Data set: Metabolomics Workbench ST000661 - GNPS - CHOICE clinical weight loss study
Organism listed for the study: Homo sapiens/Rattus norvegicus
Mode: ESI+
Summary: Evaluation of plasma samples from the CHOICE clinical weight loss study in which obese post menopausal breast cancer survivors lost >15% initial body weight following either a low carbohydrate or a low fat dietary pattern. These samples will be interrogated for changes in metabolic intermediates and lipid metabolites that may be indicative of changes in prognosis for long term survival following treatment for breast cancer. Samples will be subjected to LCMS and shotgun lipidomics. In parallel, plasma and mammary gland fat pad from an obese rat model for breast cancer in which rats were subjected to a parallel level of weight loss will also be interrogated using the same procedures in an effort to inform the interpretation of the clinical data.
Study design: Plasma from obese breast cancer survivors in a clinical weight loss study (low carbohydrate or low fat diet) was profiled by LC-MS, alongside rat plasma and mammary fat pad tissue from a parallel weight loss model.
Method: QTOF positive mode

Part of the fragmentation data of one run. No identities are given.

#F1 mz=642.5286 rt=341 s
mz,intensity
195.0350,7
243.2113,7
261.2224,12
277.2151,7
313.2742,46
317.2527,5
335.2563,16
351.2530,13
467.3739,100
507.4041,60
573.4874,41
589.4829,16
591.5005,39
607.4989,7
624.5221,9
642.5296,46

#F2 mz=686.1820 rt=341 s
mz,intensity
207.0287,8
223.0677,11
266.9994,23
281.0514,36
297.0849,13
341.0182,10
355.0684,99
371.1016,69
371.1419,3
373.0779,6
429.0809,21
445.1284,10
447.1077,11
686.1839,100

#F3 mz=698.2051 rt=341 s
mz,intensity
135.0600,6
197.0770,42
259.0958,13
391.0225,9
453.0477,3
525.0883,18
603.1311,100
638.1502,7
698.2023,50

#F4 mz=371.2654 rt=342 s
mz,intensity
73.0481,9
114.9611,19
116.9692,56
118.9843,3
159.0095,8
162.9505,16
184.8586,4
195.0367,100
222.0187,11
248.9942,5
264.2702,10
266.9991,46
268.9511,10
281.0529,24
285.0097,5
329.0058,22
355.0636,30
355.0756,22
362.2687,33
371.2636,68

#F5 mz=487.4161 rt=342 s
mz,intensity
69.0722,3
83.0876,7
149.0916,4
149.0990,7
151.0752,13
163.1135,8
165.0902,78
167.0728,5
175.1124,4
177.0895,21
177.1313,7
179.0788,4
188.0909,6
191.1104,28
202.1154,6
203.1061,47
205.1220,14
217.1200,3
219.1398,9
231.1368,14
245.1547,13
263.1587,5
361.2595,4
386.3512,13
427.3573,76
429.3602,15
445.3687,90
487.4132,100

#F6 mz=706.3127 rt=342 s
mz,intensity
86.0973,3
124.9995,7
184.0728,100
185.0762,33
186.0772,17
460.9576,6

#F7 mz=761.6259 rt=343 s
mz,intensity
184.0729,33
505.3547,6
576.5051,40
620.4700,4
703.5772,100
703.6246,3

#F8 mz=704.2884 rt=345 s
mz,intensity
124.9992,6
184.0733,100
185.0761,11
685.5591,3
686.5695,4

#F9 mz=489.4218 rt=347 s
mz,intensity
131.0857,7
137.0962,5
149.0960,6
151.0755,4
163.0757,3
165.0907,9
169.0859,4
177.0907,26
191.1427,5
233.1535,4
359.2924,3
373.3118,5
401.3797,5
403.3925,6
411.3605,5
429.3725,100
447.3477,12
447.3817,12

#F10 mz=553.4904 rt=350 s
mz,intensity
255.1952,23
256.1992,19
257.2106,10
258.2143,8
263.2581,3
335.2609,9
336.2634,15
337.2734,24
338.2776,36
518.4279,100
535.4924,7
536.4385,27

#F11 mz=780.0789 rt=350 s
mz,intensity
86.0979,10
121.1025,3
136.9523,12
184.0722,84
343.1886,5
343.2892,19
429.1731,11
456.2247,6
596.4749,70
603.5226,13
624.4994,20
729.5432,21
736.5233,43
744.6283,7
763.4727,7
764.4494,14
764.4767,29
777.5000,66
780.0799,100

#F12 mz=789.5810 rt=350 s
mz,intensity
184.0732,4
603.5359,15
604.5385,100
648.5080,35

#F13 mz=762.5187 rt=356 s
mz,intensity
164.0079,3
577.5183,55
599.5041,4
621.4865,12
719.4613,6
762.5112,100

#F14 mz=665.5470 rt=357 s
mz,intensity
59.0619,5
59.0713,4
217.0193,14
227.1586,10
267.1498,10
293.0989,11
366.2272,36
409.2603,32
475.3377,28
523.4769,11
524.4753,65
647.4646,65
648.4937,57
665.5482,100

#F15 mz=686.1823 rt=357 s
mz,intensity
207.0320,7
223.0638,13
266.9996,16
281.0516,30
297.0825,11
341.0182,5
355.0709,100
371.1020,66
373.0811,7
429.0902,14
669.1533,3
686.1826,55

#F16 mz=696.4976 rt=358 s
mz,intensity
59.0652,3
152.1169,5
190.9988,4
207.0316,24
223.0696,10
249.0022,5
266.9980,35
281.0513,63
281.0798,3
299.0626,3
336.2298,14
341.0187,25
355.0699,55
355.0941,6
361.2636,6
361.2787,21
409.3331,2
429.0737,14
503.1089,15
507.3725,7
555.4761,9
561.4414,7
581.5449,10
661.5151,13
678.5503,3
696.4996,100

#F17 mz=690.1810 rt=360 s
mz,intensity
207.0333,4
223.0648,7
225.0604,8
268.9987,5
281.0500,8
282.0532,6
283.0479,20
284.0560,6
285.0464,8
298.0866,4
299.0810,7
301.0823,4
355.0725,10
356.0706,13
357.0690,41
358.0676,17
359.0664,19
371.1010,5
372.1002,6
373.0988,15
374.0994,8
375.0934,16
431.0874,6
432.0898,5
433.0847,7
449.1035,4
451.0913,4
690.1801,100

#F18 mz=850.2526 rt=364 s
mz,intensity
147.0648,3
207.0312,5
221.0837,5
223.0632,12
266.9985,18
281.0511,33
297.0820,12
341.0181,34
355.0700,100
371.1014,84
415.0371,7
429.0891,50
445.1201,53
463.1287,3
503.1076,18
519.1378,10
577.1264,9
815.2145,33
850.2520,61

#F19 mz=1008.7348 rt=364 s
mz,intensity
147.0648,1
207.0331,2
221.0846,1
223.0635,2
265.0252,2
266.9995,5
277.2120,1
281.0526,8
297.0803,2
324.9909,1
341.0181,11
355.0707,16
359.0329,1
371.1026,3
415.0399,1
429.0902,7
445.1231,1
489.3591,1
491.3928,1
503.3715,1
505.3536,1
517.3992,1
529.3853,1
613.4941,2
629.4871,2
848.6747,1
990.7147,2
1008.7390,100

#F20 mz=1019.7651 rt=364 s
mz,intensity
184.0708,1
287.2018,1
293.2262,1
506.3846,1
616.5016,1
627.5439,1
634.5076,2
636.4698,1
652.4814,1
655.4846,2
670.4777,1
672.4661,1
783.5566,3
783.5796,4
783.6340,1
862.6992,1
916.6904,3
932.6983,1
949.6998,1
950.7065,5
966.7349,4
968.7171,1
968.7698,1
984.7089,3
1001.6435,3
1001.6863,2
1001.7600,2
1019.7626,100

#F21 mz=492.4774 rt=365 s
mz,intensity
82.0645,5
224.2368,4
236.2373,33
247.2626,4
252.2699,11
264.2672,89
282.2745,11
282.3101,13
474.4688,7
492.4825,100

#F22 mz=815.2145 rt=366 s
mz,intensity
124.9988,23
147.0669,3
166.0622,6
184.0726,100
184.8547,4
221.0821,9
267.0011,6
281.0512,22
341.0367,5
355.0697,90
415.0391,6
429.0897,11
478.3309,5
496.3500,6
502.3314,7
503.1073,23
575.5058,8
577.1198,4
628.5330,3
629.5370,10
673.5293,7
758.5684,66
758.6099,8
799.1829,7
815.2241,45

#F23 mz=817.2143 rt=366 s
mz,intensity
184.0729,24
221.0858,14
268.0062,8
281.0498,12
282.0508,5
283.0468,4
341.0184,8
342.0221,6
343.2231,5
355.0732,56
356.0701,36
357.0693,36
371.1004,13
415.0464,9
417.0413,5
429.0965,17
431.0866,11
475.0098,4
503.1060,3
504.1057,5
505.1193,6
579.1164,9
758.5739,100
759.5770,34
763.4659,6
801.1811,6
817.2085,61

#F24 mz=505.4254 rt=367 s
mz,intensity
59.0647,5
137.0568,5
145.1017,2
151.0717,5
157.0533,11
163.0735,2
165.0891,7
167.0717,52
177.1329,7
179.0670,19
181.0869,5
191.1050,2
191.1157,5
205.1243,7
281.0484,4
399.3764,8
403.3498,3
405.3747,10
427.3480,19
433.3621,50
445.3465,3
445.3694,33
457.4048,28
475.4325,11
505.4273,100

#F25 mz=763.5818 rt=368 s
mz,intensity
184.0736,14
185.0769,5
186.0776,8
187.0815,3
278.2178,1
293.2105,1
465.3245,1
577.5319,8
578.5203,11
579.5383,1
591.5208,1
616.5085,3
622.4893,1
623.5133,4
643.3323,1
703.3332,4
745.5779,1
763.5861,100

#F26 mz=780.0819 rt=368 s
mz,intensity
184.0718,81
184.0871,22
185.0741,7
597.4726,26
597.4899,13
721.4814,100
721.5140,14
758.5519,88
759.5734,59
760.5865,15

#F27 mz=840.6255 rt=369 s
mz,intensity
184.0727,15
577.5186,6
655.5601,11
699.5316,9
782.5713,100
840.6185,90

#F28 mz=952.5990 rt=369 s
mz,intensity
184.0735,12
758.5716,100
952.6016,23

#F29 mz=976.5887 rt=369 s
mz,intensity
184.0728,9
491.3705,4
613.4885,6
782.5720,100
907.6952,4

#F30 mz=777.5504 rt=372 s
mz,intensity
267.0002,17
267.9985,13
277.2156,13
281.0525,41
282.0499,23
341.0226,35
342.0177,29
355.0705,61
356.0743,55
371.1035,75
372.1045,63
429.0885,24
430.0876,40
445.1236,35
446.1206,46
466.3687,14
495.3271,13
503.1070,17
504.1098,34
520.1463,12
521.3476,21
591.5319,20
592.5377,100
616.5009,18
651.5385,12
742.1925,59
759.5898,24
760.5885,72

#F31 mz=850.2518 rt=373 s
mz,intensity
184.0732,10
221.0842,2
223.0636,5
266.9974,6
281.0514,13
297.0822,4
299.0649,2
341.0179,16
355.0703,52
371.1020,32
415.0373,3
429.0889,20
445.1195,24
503.1098,7
519.1401,5
808.5858,11
815.2112,13
850.2516,100

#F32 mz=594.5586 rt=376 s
mz,intensity
59.0639,46
59.0734,12
184.0776,3
271.1876,7
275.1896,3
459.3234,4
518.5151,5
577.4429,48
594.5507,100

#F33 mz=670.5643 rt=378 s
mz,intensity
57.0825,4
109.1033,6
121.1047,5
221.0851,4
243.2103,7
261.2202,9
267.2691,4
317.2467,5
335.2584,20
341.3036,54
351.2543,18
355.0673,6
435.3046,5
439.3844,4
481.3453,8
493.4328,4
495.4051,100
519.4423,5
535.4343,43
601.5183,43
617.5206,25
619.5251,41
619.5695,3
634.5438,3
635.5505,6
652.5414,6
652.5654,5
670.5632,72

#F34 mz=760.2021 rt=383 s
mz,intensity
184.0731,8
185.0789,3
207.0312,3
223.0642,8
267.0008,15
281.0511,12
297.0844,7
324.9898,2
341.0213,16
355.0697,62
371.1040,61
429.0914,23
445.1215,21
503.1066,3
570.5287,2
665.1197,2
694.5295,3
760.2014,100

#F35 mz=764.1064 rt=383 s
mz,intensity
184.0780,46
223.0685,8
267.0010,8
268.9966,38
341.0268,19
356.0633,20
356.0766,10
357.0706,69
373.0899,70
374.1014,50
374.1110,30
432.0876,32
447.1197,11
574.4879,37
579.5436,100

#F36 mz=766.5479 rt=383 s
mz,intensity
184.0740,51
339.2909,12
625.5206,100
764.1373,4

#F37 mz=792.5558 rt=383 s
mz,intensity
184.0739,35
605.5547,3
606.5543,6
607.5588,30
651.5370,100
734.5713,68

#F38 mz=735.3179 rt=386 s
mz,intensity
125.0002,5
184.0738,100
185.0765,12

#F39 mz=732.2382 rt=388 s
mz,intensity
184.0736,100
185.0784,5
400.9839,12

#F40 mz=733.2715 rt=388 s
mz,intensity
184.0721,100
505.3441,17
591.5343,15

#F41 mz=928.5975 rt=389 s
mz,intensity
184.0738,13
734.5703,100
928.6097,23

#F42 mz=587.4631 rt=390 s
mz,intensity
159.1214,2
161.1316,1
175.1451,1
183.1203,1
191.1833,2
201.1309,1
201.1637,1
201.1750,1
233.1940,1
257.2098,6
257.2301,1
277.2179,1
313.2544,7
337.2696,6
339.2849,2
348.2964,1
370.3647,1
387.2927,2
477.4032,1
495.4229,6
569.4545,10
569.5100,3
587.4621,100

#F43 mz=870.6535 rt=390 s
mz,intensity
150.1303,2
184.0723,10
185.0775,3
277.2185,2
495.4344,2
499.3354,2
541.3966,2
544.3480,2
549.4761,5
571.3832,2
575.4349,3
601.5240,2
741.5454,3
811.6118,14
812.6108,45
812.6449,5
817.5494,8
817.6159,3
834.6403,5
835.6064,5
852.6096,16
852.6515,34
852.7070,1
853.6132,16
853.6547,1
870.6624,100

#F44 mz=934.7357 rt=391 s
mz,intensity
277.2165,3
293.2136,9
313.2738,2
491.4088,2
519.3270,3
527.3749,2
545.3860,4
571.4729,2
587.4669,3
589.4835,15
605.4745,14
627.4619,1
643.4578,17
751.5963,2
757.5640,2
775.5741,15
781.5942,2
783.6023,2
799.5992,2
816.6276,2
847.6747,2
847.7068,2
865.6770,4
865.7048,2
881.6877,20
899.6967,17
916.7151,2
934.7321,100

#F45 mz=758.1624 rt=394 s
mz,intensity
124.9984,3
184.0742,100

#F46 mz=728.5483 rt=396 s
mz,intensity
264.2684,19
282.2797,2
361.2716,2
362.2749,7
363.2838,9
364.2814,6
365.2823,6
366.2646,9
367.2631,3
367.2803,3
368.2692,4
440.2863,2
465.3300,3
472.2784,2
518.5429,2
521.4546,3
530.5351,4
548.5406,24
566.5405,4
585.5178,3
587.5300,19
587.5622,2
693.5548,3
708.3439,2
710.5303,3
710.5486,2
710.5928,41
728.5493,100

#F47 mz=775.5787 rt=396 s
mz,intensity
184.0743,10
293.2142,7
385.0481,3
385.2736,88
386.2776,100
387.2865,4
388.2964,6
389.2632,3
389.3073,5
390.2784,59
391.2792,38
467.3679,5
481.3523,5
493.3471,6
508.2971,6
509.2908,9
519.3335,14
519.3676,6
521.3539,10
589.5590,6
603.5070,6
605.4826,5
633.5244,5
634.5282,40
757.5258,4
757.5624,16
757.6152,3

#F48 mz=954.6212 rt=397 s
mz,intensity
184.0729,15
760.5853,100
954.6182,19

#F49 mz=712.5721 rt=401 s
mz,intensity
149.1324,4
151.1138,4
161.1343,4
233.1998,3
239.2366,3
241.1982,4
243.2122,5
259.2061,6
261.2200,16
277.2155,24
382.1064,3
383.3153,68
393.2668,9
405.3028,16
421.2935,43
467.3725,5
553.4389,3
573.4890,21
577.5271,3
589.4848,40
607.4822,4
617.5078,8
643.5242,3
659.5256,11
661.5405,25
677.5312,20
694.5579,11
712.5743,100

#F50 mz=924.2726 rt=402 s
mz,intensity
207.0329,1
221.0838,1
223.0645,3
266.9990,5
281.0504,10
297.0819,2
341.0184,14
355.0705,38
371.1014,33
415.0369,2
429.0891,28
445.1198,19
503.1115,5
519.1415,3
651.1420,1
889.2359,16
924.2708,100

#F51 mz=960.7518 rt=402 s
mz,intensity
277.2217,3
293.2122,6
491.3723,4
545.3837,4
597.4919,3
611.4694,3
613.4879,7
615.4954,10
627.4656,2
631.4954,13
643.4576,11
645.4774,2
777.5865,2
777.6097,2
783.5748,2
791.6230,6
801.5866,8
807.6161,3
809.6345,3
825.6291,3
873.6971,4
889.6941,2
891.7071,16
907.7034,13
909.7123,3
925.7134,19
942.7305,4
960.7523,100
